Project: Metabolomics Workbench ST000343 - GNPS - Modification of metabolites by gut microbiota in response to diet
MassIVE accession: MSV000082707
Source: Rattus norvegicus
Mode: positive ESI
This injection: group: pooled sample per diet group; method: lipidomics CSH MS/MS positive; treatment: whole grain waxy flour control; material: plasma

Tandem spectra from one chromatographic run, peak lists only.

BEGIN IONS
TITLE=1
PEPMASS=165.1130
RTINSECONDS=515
66.0318 100
66.0705 16
81.8924 15
91.1044 12
107.0661 43
114.0105 13
136.9343 38
142.1554 13
END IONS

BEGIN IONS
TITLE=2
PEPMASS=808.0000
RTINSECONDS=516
49.9502 8
68.0907 5
91.9947 4
180.8782 4
243.7680 5
280.1941 5
298.9058 5
308.7054 4
319.6756 7
347.9422 4
447.4848 5
460.9898 4
506.9333 4
514.9131 17
515.0347 4
521.1273 4
563.9589 6
583.7045 5
618.8394 5
654.4612 5
700.5481 4
721.5438 4
722.2717 5
750.8112 6
756.1385 4
758.2919 4
785.1752 4
807.9973 100
END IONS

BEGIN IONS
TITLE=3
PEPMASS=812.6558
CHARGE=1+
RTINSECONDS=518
89.0777 35
89.8641 9
105.0689 50
107.0726 26
107.0923 18
123.1166 40
127.9031 9
184.0641 50
184.1308 10
197.0773 100
197.1825 11
221.1242 58
221.1754 9
261.8422 10
290.0871 9
337.2799 25
337.3836 9
344.9588 11
350.3244 9
402.2050 14
407.3705 20
468.0071 9
540.4878 10
700.1688 9
706.3379 12
749.6655 13
760.2361 10
797.4598 9
END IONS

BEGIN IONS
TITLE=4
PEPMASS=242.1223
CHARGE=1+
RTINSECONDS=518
55.9015 21
93.0589 22
104.0452 33
106.0702 100
118.9701 18
209.0793 37
214.1876 17
227.1517 35
END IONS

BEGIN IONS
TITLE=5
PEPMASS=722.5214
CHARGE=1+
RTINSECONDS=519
59.0629 75
60.0573 100
121.1603 7
135.0131 7
144.0659 8
175.0928 7
196.1517 8
332.8519 7
335.3762 9
343.2545 7
374.1971 50
374.2596 8
377.8464 7
397.2721 53
398.2773 37
407.8688 8
411.7876 7
472.6771 8
491.3421 7
496.1507 7
539.0605 7
588.5300 9
607.4016 25
618.4529 7
619.5280 7
663.4287 14
663.4846 13
722.5126 18
END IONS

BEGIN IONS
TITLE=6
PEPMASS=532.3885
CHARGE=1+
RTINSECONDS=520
44.0340 5
45.0317 6
57.0709 47
80.9498 19
80.9797 4
90.9237 4
138.8806 4
143.0154 4
149.1569 4
167.8895 4
205.0490 100
205.1230 13
205.1806 10
233.1808 9
277.2161 8
277.2668 9
384.3782 5
403.2335 13
434.0403 4
441.7046 4
458.6977 4
END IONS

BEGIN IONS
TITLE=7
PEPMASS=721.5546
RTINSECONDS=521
42.0325 11
59.0580 100
60.0291 4
87.0481 8
309.0135 7
397.2679 23
397.3194 5
482.6839 4
652.6385 6
END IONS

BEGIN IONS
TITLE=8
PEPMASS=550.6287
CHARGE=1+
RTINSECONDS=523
41.0375 16
42.9163 8
102.1211 16
175.0909 10
186.7890 17
211.0409 8
228.0412 12
234.0671 9
250.2617 10
256.8254 10
259.1074 9
264.2737 9
270.1145 9
290.0773 9
294.9500 16
390.4022 31
511.9377 9
523.4911 15
550.6297 100
END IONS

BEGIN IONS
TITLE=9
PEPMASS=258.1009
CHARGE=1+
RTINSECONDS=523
93.0557 61
93.0801 20
97.9669 10
106.0652 100
106.0924 19
186.0594 46
186.1300 13
194.0532 13
200.0895 15
200.2186 12
202.9753 11
207.2117 19
240.0722 12
250.0891 12
END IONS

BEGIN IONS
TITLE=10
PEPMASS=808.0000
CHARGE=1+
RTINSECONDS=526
70.9383 4
101.9642 4
127.0994 10
161.7982 3
184.0705 23
221.2426 11
225.2586 5
329.9756 10
342.0881 16
374.3765 4
420.1051 4
420.8017 5
427.4830 3
435.6693 4
501.4787 3
513.5510 4
525.3329 4
559.6453 9
561.6745 4
613.6938 4
619.4139 4
657.7586 5
664.8339 4
706.4458 4
722.2582 4
749.5725 4
755.6339 7
808.0023 100
END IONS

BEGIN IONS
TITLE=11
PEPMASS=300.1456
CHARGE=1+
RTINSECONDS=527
66.0475 4
73.0978 5
79.0541 15
80.0529 13
92.0450 6
92.0722 4
92.9851 17
106.0658 100
106.1129 13
116.9472 5
147.0219 13
147.0569 5
163.0621 4
168.0463 5
168.2023 3
175.0628 10
175.1837 4
201.8805 4
225.0990 6
270.0364 5
270.0762 4
300.1420 32
END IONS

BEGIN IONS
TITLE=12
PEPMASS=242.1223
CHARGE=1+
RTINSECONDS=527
55.0119 12
67.0694 30
78.0385 28
78.9884 22
93.0557 72
106.0638 100
112.0324 10
123.0815 14
150.0333 24
150.9720 12
159.1108 9
175.8767 10
181.8995 14
200.8264 9
238.2151 11
END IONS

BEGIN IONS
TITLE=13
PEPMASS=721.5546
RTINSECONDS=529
59.0610 100
59.0847 22
73.0679 9
76.1037 8
90.1224 23
119.0075 9
137.9340 7
169.1169 8
216.8633 8
322.2376 8
368.7991 8
372.7772 9
397.2768 36
397.3459 20
451.1016 8
491.4818 14
504.6725 10
561.1530 11
585.7985 10
607.3915 9
607.4497 8
614.4340 8
616.5157 15
656.3444 7
703.8826 7
708.7369 8
719.5764 21
END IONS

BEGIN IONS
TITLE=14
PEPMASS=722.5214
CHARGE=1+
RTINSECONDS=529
59.0628 100
60.0783 29
88.0167 6
143.9070 5
165.1733 5
211.8511 5
239.0483 5
297.9870 6
304.3461 7
321.8049 7
322.7372 10
326.3029 6
344.8841 6
388.9068 5
397.2746 91
398.2968 13
399.8114 5
457.8239 8
497.2592 8
565.3109 5
565.8542 8
583.8157 8
604.4796 6
606.8403 6
609.9875 11
646.9456 6
663.4563 37
692.3787 6
END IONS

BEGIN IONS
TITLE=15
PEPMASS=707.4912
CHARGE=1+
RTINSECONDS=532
45.0450 100
45.0651 39
47.0103 7
59.9136 8
110.1013 8
150.1479 17
229.2414 6
366.0089 9
369.3381 13
399.2831 9
413.2074 8
461.9503 8
464.7570 9
470.5329 6
493.4956 22
495.2704 9
504.7947 26
515.4783 7
528.5469 6
533.2342 7
561.6724 7
564.7786 6
625.8117 10
649.0637 8
656.8442 9
663.4735 35
664.2083 9
707.4818 13
END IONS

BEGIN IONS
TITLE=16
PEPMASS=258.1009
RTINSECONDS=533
58.0635 37
86.0907 44
93.0555 54
93.1005 15
105.0604 37
106.0606 100
106.1065 14
150.0429 14
188.0951 21
END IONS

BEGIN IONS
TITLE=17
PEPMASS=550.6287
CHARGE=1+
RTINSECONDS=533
80.9576 14
85.9598 6
132.9675 6
141.8543 9
199.1481 9
211.0565 6
221.7889 6
232.0154 8
253.1599 6
286.3524 6
302.8149 6
366.8127 7
379.1368 7
396.0075 6
421.9314 7
434.2272 7
435.1656 6
452.8845 8
490.3567 11
505.5753 6
537.6898 12
550.6253 100
END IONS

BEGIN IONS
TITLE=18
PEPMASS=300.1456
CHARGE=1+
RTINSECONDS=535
55.0554 36
57.0725 13
93.0579 59
93.1277 11
105.0554 33
106.0633 100
108.9891 13
158.0897 28
193.0746 20
203.2375 8
233.8310 8
236.0870 20
236.1189 20
243.0363 8
245.7463 12
282.1302 8
END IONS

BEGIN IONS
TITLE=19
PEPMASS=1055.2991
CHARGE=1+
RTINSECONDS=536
73.0474 9
147.8687 6
153.0400 7
194.8487 5
199.8673 7
207.0342 18
207.0961 9
221.0857 32
221.1309 14
222.1041 13
281.0512 21
282.0501 21
326.8805 6
355.0712 100
355.1579 10
356.0630 22
369.1269 15
407.6596 6
429.0782 15
430.0790 11
431.0057 6
504.0966 12
621.8892 6
637.3387 6
650.5882 6
746.3743 6
890.2800 6
937.9115 6
END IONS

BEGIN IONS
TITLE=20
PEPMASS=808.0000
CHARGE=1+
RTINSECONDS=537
86.0616 23
86.1037 5
98.0923 5
138.8533 6
145.8145 5
256.8656 5
303.1147 5
310.1960 11
356.3275 5
360.4379 5
378.9354 11
410.6572 5
421.0702 6
457.0254 5
459.2876 5
494.6710 6
495.5267 5
510.2362 6
511.0050 7
517.5541 8
569.5953 5
602.7481 6
642.3368 5
660.5280 5
711.7541 5
751.6169 5
788.4011 6
808.0000 100
END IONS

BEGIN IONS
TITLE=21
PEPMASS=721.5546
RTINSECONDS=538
59.0607 100
98.8903 4
98.9474 4
159.1061 9
192.8908 4
194.9545 4
243.9772 4
307.3092 4
328.1733 4
347.2776 11
357.3582 4
382.7716 6
397.2798 28
400.9955 4
408.0654 5
424.4122 5
441.0798 8
542.5060 4
556.6038 4
574.9252 4
600.5737 4
601.1932 4
636.2371 4
649.6800 5
703.3030 4
END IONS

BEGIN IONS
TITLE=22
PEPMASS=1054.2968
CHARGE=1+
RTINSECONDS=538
66.0008 15
72.0294 24
109.0070 14
147.0606 14
221.1078 20
228.9809 12
252.8582 14
281.0521 42
306.2135 14
319.7988 15
355.0720 100
356.0558 24
369.1274 15
369.4457 24
398.8815 14
415.0072 55
415.0553 13
429.0996 31
430.2191 12
476.5329 11
503.0966 99
522.3480 18
571.0198 20
584.2449 13
743.6370 12
829.5693 15
902.8694 13
1006.3580 12
END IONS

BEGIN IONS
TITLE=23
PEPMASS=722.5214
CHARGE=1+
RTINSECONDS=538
59.0584 100
88.9079 16
141.9922 14
148.1412 14
156.0605 22
216.2464 14
269.8495 14
289.1513 21
304.2558 14
397.2730 97
398.2697 39
404.2803 17
487.8715 15
488.3918 16
493.3043 14
563.7001 14
571.4135 15
598.9408 21
607.3666 26
632.7645 15
634.8913 16
639.0073 21
663.4263 21
667.2629 14
667.9756 17
671.8266 15
701.7943 17
END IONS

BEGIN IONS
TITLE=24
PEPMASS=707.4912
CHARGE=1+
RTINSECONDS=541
45.0455 100
45.9798 8
50.9608 5
95.8668 6
174.8565 61
184.0653 5
222.1804 5
335.9813 5
390.8343 5
407.7285 5
417.4590 5
456.8773 6
461.2340 5
494.9138 11
494.9633 6
532.3190 5
538.2484 5
573.5751 5
574.7592 18
577.5827 5
607.3759 14
631.2333 5
654.4611 5
663.4561 5
663.5146 5
664.2194 7
679.7733 6
688.2274 6
END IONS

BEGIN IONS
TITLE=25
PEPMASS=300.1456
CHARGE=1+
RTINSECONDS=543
45.0312 12
59.0283 5
67.0455 12
67.0672 5
79.0528 26
79.0778 5
93.0583 54
93.0919 9
104.1125 5
106.0645 100
106.1112 16
118.9972 11
130.1731 8
147.0238 8
173.0923 9
196.7965 10
235.0609 9
252.0880 8
268.1263 5
270.0875 11
282.0530 5
288.0265 6
292.3614 5
300.1494 27
END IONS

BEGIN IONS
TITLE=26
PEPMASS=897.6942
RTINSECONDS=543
56.0304 12
86.0971 8
133.8431 6
135.1776 10
141.0767 12
144.0952 17
197.0938 7
203.7700 7
226.2594 8
235.1670 12
236.9498 6
292.8625 15
294.1122 7
300.3411 7
366.7943 6
386.2835 7
389.1790 7
394.0098 9
589.6589 6
591.4595 9
616.3295 7
629.1602 9
662.0520 6
769.7747 12
856.1323 6
878.7247 7
888.7084 7
897.6910 100
END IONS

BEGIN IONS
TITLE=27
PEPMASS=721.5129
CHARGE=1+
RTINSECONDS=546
59.0611 100
63.0436 4
81.0720 9
184.0624 3
324.7797 4
334.9405 3
370.3870 3
389.0430 4
397.2738 11
419.1996 3
455.1067 6
463.2243 5
493.3548 5
498.7907 3
697.6763 9
END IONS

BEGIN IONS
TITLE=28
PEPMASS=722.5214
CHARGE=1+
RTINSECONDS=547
44.0529 11
46.9779 9
59.0595 100
60.0807 14
62.0213 9
104.8728 11
113.9226 9
317.9932 9
334.2255 9
397.2794 32
397.6806 15
417.7878 11
430.7352 9
436.1754 16
464.9609 8
495.2453 12
518.1420 9
547.9963 22
551.3354 20
608.9928 9
616.2277 10
616.2616 9
643.6470 11
653.9617 9
663.4387 28
664.4813 11
679.3058 9
722.5208 18
END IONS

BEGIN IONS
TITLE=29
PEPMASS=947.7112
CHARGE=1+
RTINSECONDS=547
98.0103 11
134.1156 8
275.8170 8
333.8895 8
339.9483 8
347.3416 8
360.2630 8
395.7898 8
408.2043 8
449.7843 8
462.9504 8
474.8159 8
543.5592 11
546.6541 8
550.2300 10
561.9963 10
567.4152 10
621.4870 10
627.4868 8
643.4870 21
783.2834 16
783.3599 8
846.5672 10
846.6779 10
859.7630 9
862.9677 8
870.7302 8
947.6973 100
END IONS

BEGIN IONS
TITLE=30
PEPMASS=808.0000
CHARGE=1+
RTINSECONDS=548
125.1506 4
144.1357 14
159.8939 5
184.0656 9
184.1374 4
188.9332 6
237.7454 4
255.2289 5
255.9990 4
290.2325 10
294.2516 5
316.8270 9
398.4803 4
407.2067 5
411.9226 4
454.1401 8
484.1611 5
511.2352 4
516.8873 5
535.9697 6
590.2995 5
620.8239 8
670.7249 5
672.0941 5
680.0845 6
707.2992 5
724.4492 4
807.9930 100
END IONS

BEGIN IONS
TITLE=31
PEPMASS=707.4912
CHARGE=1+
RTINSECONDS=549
41.0223 6
45.0451 100
46.9038 5
111.0618 5
155.1999 8
156.9231 5
166.0317 7
178.1226 12
293.0981 5
374.7655 6
381.0953 4
404.8933 7
506.5471 5
571.6104 5
574.3888 6
591.1807 5
606.1198 6
607.3649 9
656.7769 4
697.9527 5
END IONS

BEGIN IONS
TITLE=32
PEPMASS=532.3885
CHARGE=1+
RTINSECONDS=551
57.0732 32
74.0482 8
88.9998 22
89.0611 100
89.0843 34
133.0854 42
133.1380 7
135.1111 50
135.1549 11
188.1326 14
189.9849 15
198.8958 8
224.2159 7
232.9521 7
277.2115 33
296.0358 8
321.2434 22
345.1612 7
385.7978 7
403.2176 8
403.2520 9
450.2842 7
END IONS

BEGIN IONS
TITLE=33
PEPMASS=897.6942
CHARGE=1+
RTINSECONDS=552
103.0747 4
135.8263 5
160.0319 4
184.0441 4
212.9477 4
220.0044 4
263.3126 4
295.8502 11
295.8976 6
300.7767 7
344.8200 4
386.2944 4
400.4660 4
452.7742 4
489.6875 4
511.4896 6
528.1792 5
582.8003 5
619.4697 6
645.4662 6
689.9520 9
700.4877 5
723.5618 4
733.1962 4
750.4833 4
763.9657 6
868.7064 4
897.6908 100
END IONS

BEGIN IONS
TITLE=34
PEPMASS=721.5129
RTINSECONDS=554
42.0442 6
43.0115 10
59.0649 100
60.8973 9
61.9308 6
87.9468 5
97.0424 5
100.8879 5
188.2214 6
201.0566 6
210.7740 5
250.8528 11
304.2056 5
321.3311 6
397.2748 53
425.8159 5
465.1534 6
504.9821 5
515.2698 6
525.2004 5
532.1368 5
556.5226 5
569.8293 5
576.9516 5
595.3208 5
600.0673 5
639.5590 5
694.7053 7
END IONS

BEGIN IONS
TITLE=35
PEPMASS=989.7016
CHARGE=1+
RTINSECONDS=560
66.0465 10
112.8607 9
130.1084 9
165.7946 9
209.8829 8
261.7959 10
312.2388 29
322.2586 13
331.7104 8
347.7175 8
358.7714 10
457.9654 9
459.7830 10
506.7269 19
507.5542 9
533.9010 15
570.1970 8
682.6642 9
795.8368 18
820.9385 9
826.5929 12
882.8067 14
882.8691 10
897.0286 10
924.9573 9
933.2736 8
989.7107 100
END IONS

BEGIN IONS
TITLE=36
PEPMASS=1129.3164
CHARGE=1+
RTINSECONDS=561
108.9102 14
118.0071 13
154.1147 12
221.0900 72
266.9975 25
281.0453 100
283.8733 16
290.0763 14
295.1225 15
342.0101 27
355.0683 97
355.1533 20
369.1061 40
416.0613 20
429.0916 63
429.1748 13
429.2296 19
475.6501 44
490.0445 13
490.1706 16
603.1240 17
620.5709 16
684.0049 21
845.7074 14
945.5599 25
987.1064 26
1001.5983 13
1108.0098 13
END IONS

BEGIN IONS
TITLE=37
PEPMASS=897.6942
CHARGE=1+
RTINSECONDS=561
43.0503 8
85.0887 5
127.0273 5
148.9742 5
157.0963 5
162.9811 6
178.0308 5
212.2644 8
230.9053 5
247.7237 5
293.9837 5
339.2869 27
339.3380 9
341.0963 5
351.2397 10
470.2209 10
536.1428 5
555.8991 5
625.9484 5
647.4866 5
672.7344 14
739.3211 5
779.4910 5
779.9335 8
790.7733 6
881.7650 5
882.1915 7
897.6865 100
END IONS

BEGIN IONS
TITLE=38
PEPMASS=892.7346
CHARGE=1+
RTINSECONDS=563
40.9631 100
55.0559 35
85.8857 41
109.1063 82
128.1240 52
140.1761 35
229.1120 46
242.2314 36
243.2119 61
285.2457 65
317.2038 50
318.2190 65
416.0826 61
479.4104 40
543.7884 43
547.4414 79
547.4885 34
554.8708 36
571.4429 57
575.5084 81
595.4632 87
599.5037 47
611.4048 35
619.5130 58
622.9347 53
758.6107 48
850.3933 40
857.6973 42
END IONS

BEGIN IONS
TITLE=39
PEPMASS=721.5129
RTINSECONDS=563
59.0637 100
86.0822 18
119.9119 17
176.1658 11
210.2323 10
243.0002 10
247.7510 12
300.1429 16
323.9415 10
356.9565 11
362.9826 12
392.0281 12
397.2665 84
400.4200 20
412.3018 17
431.8060 11
508.4733 18
584.4122 12
598.3377 13
608.5676 11
653.5438 10
669.4946 12
683.8051 10
715.6113 10
717.9199 10
END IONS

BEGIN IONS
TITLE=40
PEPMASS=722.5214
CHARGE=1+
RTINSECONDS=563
49.9005 12
59.0589 100
59.0835 17
60.0752 51
64.8843 15
159.2058 15
241.0789 12
246.7935 12
257.8053 12
287.2958 12
344.1165 13
348.2877 47
389.4167 14
397.2697 98
398.2707 39
398.3223 15
444.3922 13
475.2045 25
535.0787 12
548.7921 23
551.3243 34
564.4237 17
602.3207 31
607.3779 19
634.4853 13
663.4427 33
679.4861 12
703.5775 14
END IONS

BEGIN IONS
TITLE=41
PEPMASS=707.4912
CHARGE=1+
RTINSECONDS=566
45.0460 100
74.0733 3
152.8979 3
219.9185 11
300.7787 4
307.8634 3
320.7756 7
337.3727 4
440.7309 3
518.0506 6
524.2925 5
546.2854 3
551.3166 6
551.4258 4
571.7202 4
629.3017 3
652.8038 3
665.4551 3
707.4948 6
END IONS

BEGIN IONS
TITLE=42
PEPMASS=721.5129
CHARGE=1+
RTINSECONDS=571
52.9927 4
59.0617 100
92.0277 5
176.8374 5
194.9447 4
223.2387 7
258.1197 4
262.7352 4
276.8293 4
312.2257 4
315.2102 4
345.9077 4
391.9826 5
397.2885 13
453.5324 4
460.3714 4
461.3696 4
466.7026 5
473.8656 5
551.2910 5
563.0186 5
576.7706 6
604.9443 4
647.2665 4
715.8958 4
END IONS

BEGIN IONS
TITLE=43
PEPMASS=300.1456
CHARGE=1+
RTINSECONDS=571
55.0562 54
57.0280 6
81.0679 9
90.9619 15
93.0582 51
100.9457 12
106.0649 100
107.0428 6
150.0491 7
187.0829 14
213.1148 12
230.8007 6
231.8053 6
289.2854 7
300.1430 50
END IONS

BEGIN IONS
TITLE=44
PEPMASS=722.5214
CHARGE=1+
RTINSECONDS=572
52.0281 10
57.0710 19
59.0593 100
123.9839 10
130.0492 9
205.8908 10
210.8657 8
228.7370 8
290.7980 10
294.8888 18
294.9278 13
391.1766 9
401.1332 10
402.8722 12
472.4822 18
484.3050 9
497.9334 9
535.5815 10
536.4761 9
538.1267 9
551.3397 19
566.0621 11
607.3947 22
608.6953 9
663.4221 19
668.6000 9
688.6804 9
706.3198 8
END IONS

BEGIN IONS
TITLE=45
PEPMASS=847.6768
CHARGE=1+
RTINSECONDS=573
71.9072 6
124.0156 5
159.8504 5
161.1256 9
186.0602 17
212.9310 5
238.1624 7
265.8054 5
365.3836 5
376.2341 6
411.7870 5
438.5035 8
469.9227 5
497.3441 5
501.3744 6
513.7064 5
515.4785 5
545.1719 6
560.3763 5
565.4270 10
566.7455 5
590.0350 5
591.2900 6
692.5900 5
694.3457 5
706.9644 23
785.7586 5
847.6827 100
END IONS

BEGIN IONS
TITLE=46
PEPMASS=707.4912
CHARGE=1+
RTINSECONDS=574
45.0437 100
45.0627 20
109.9011 7
120.1382 6
138.9547 5
160.9780 7
218.2217 12
237.9408 5
283.9856 6
287.9484 7
318.3407 6
340.7857 10
471.7073 23
477.7248 6
481.8764 5
489.3445 7
504.4012 6
563.8091 5
578.0435 10
580.2946 5
598.5062 5
607.4000 11
636.1934 5
646.9795 6
656.9326 5
663.5367 10
705.6967 8
707.4930 11
END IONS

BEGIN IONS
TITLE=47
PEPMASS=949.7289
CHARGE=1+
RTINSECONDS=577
45.0449 62
82.0892 6
84.0531 8
89.0580 13
166.1413 12
243.2162 10
296.3042 8
297.2629 9
316.2342 4
317.2872 6
373.6872 5
525.6517 4
533.2745 5
549.1931 5
558.8278 5
560.6058 6
581.6586 18
584.0510 4
599.8703 4
640.0687 5
645.4849 11
646.4944 10
686.6635 4
712.2432 4
769.6119 10
786.4838 4
889.7464 9
949.7299 100
END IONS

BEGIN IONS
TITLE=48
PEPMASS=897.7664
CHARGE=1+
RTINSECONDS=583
45.0454 100
57.0744 17
90.0723 12
136.1184 11
161.8983 8
163.1445 12
176.1500 11
202.1598 10
203.1726 9
203.9688 7
267.3172 7
286.2152 16
335.2566 15
524.4350 18
524.4775 14
550.5289 16
573.4813 18
574.4732 15
575.5096 28
576.5241 9
599.4794 22
600.4994 19
601.5099 10
623.4781 13
624.4530 10
624.5007 8
625.4955 8
750.3901 13
END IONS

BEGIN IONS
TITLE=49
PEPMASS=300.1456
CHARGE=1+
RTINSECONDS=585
59.0322 7
78.0655 4
90.1038 5
91.0518 25
93.0544 36
106.0668 100
106.1081 11
106.1414 6
108.0755 24
108.9890 8
133.1665 4
135.1212 15
135.1689 4
137.0120 13
137.0592 6
170.0789 6
170.1127 11
223.9497 5
300.1458 21
END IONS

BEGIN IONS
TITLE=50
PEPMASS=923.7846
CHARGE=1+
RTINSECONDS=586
42.0370 7
45.0432 100
59.0586 17
59.0745 6
67.0548 22
79.0615 11
82.0765 9
82.0997 8
173.1275 16
220.8319 6
262.7516 13
290.2540 14
338.2541 8
340.2740 8
347.9421 6
445.2770 7
573.4807 8
599.5242 8
602.5230 7
602.6177 7
603.5413 7
627.3590 9
652.5269 14
809.4089 9
822.7112 10
837.0279 6
906.7893 7
923.7709 28
END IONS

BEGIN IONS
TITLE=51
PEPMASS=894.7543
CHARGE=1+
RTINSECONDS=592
40.9617 45
40.9764 34
69.0713 26
123.1128 76
143.0818 45
159.1097 20
171.1115 18
185.1371 20
193.1690 36
231.1306 23
269.2150 22
285.2230 44
313.2574 20
376.7699 17
507.4125 21
523.4506 37
549.5000 26
575.5071 66
577.5334 21
578.7307 27
593.4472 26
595.4557 43
597.4672 61
599.4977 24
599.5568 34
621.4911 62
657.4937 17
894.7459 100
END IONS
